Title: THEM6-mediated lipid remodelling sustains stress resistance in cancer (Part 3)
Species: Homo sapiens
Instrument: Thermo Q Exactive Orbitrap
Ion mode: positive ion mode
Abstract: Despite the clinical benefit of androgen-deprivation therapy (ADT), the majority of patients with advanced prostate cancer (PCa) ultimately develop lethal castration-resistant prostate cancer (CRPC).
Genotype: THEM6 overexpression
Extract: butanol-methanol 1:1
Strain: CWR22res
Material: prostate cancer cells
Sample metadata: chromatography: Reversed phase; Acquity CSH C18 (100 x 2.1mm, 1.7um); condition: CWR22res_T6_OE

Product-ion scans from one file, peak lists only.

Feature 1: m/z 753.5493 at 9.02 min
(76.9040, 20) | (86.0966, 19) | (128.8547, 19) | (209.8966, 22) | (388.2891, 26) | (389.2929, 39) | (390.2964, 30) | (421.9154, 25) | (561.0959, 25) | (570.5199, 100) | (694.5093, 79)

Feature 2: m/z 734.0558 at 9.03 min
(184.0729, 100)

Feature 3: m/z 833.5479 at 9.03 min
(91.0505, 4) | (109.1339, 6) | (146.9644, 6) | (184.0727, 100) | (185.0760, 11) | (308.8480, 6) | (313.2890, 6) | (318.3177, 5) | (436.4211, 6) | (735.5638, 15)

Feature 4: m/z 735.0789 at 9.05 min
(184.0728, 100) | (185.0764, 12)

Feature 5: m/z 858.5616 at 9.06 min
(116.9680, 4) | (137.0667, 4) | (184.0728, 100) | (268.0995, 4) | (473.9126, 4) | (526.0577, 4) | (588.0458, 4) | (610.7419, 4) | (619.0455, 4) | (690.5213, 4) | (699.8448, 4) | (720.7778, 4) | (760.5866, 22)

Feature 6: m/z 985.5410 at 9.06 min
(74.8822, 25) | (129.8455, 28) | (141.9519, 31) | (260.2675, 34) | (283.0187, 100) | (584.4899, 35) | (671.7144, 35) | (736.9382, 38) | (887.5554, 57)

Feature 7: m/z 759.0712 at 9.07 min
(86.0963, 5) | (100.8994, 3) | (134.0775, 3) | (146.9816, 15) | (184.0728, 100) | (185.0764, 10) | (267.7338, 5) | (304.0102, 5) | (756.5441, 10)

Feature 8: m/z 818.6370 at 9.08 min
(184.0729, 100) | (255.0022, 5) | (516.2936, 5) | (528.0648, 5) | (735.0843, 5) | (760.5802, 17)

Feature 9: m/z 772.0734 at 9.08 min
(146.9814, 6) | (184.0728, 100) | (185.0763, 6)

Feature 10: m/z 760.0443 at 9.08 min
(184.0728, 100)

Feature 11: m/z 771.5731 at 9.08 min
(86.0962, 4) | (146.9810, 7) | (184.0728, 100) | (185.0762, 9) | (599.4999, 4) | (723.4949, 4) | (760.5839, 4)

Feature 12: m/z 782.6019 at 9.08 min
(86.0960, 49) | (98.0784, 3) | (146.9814, 100) | (184.0729, 89) | (321.7661, 4) | (407.0167, 4) | (480.7188, 4) | (577.5195, 33) | (592.6425, 4) | (599.4086, 6) | (599.4992, 86) | (723.4902, 76) | (726.7252, 4)
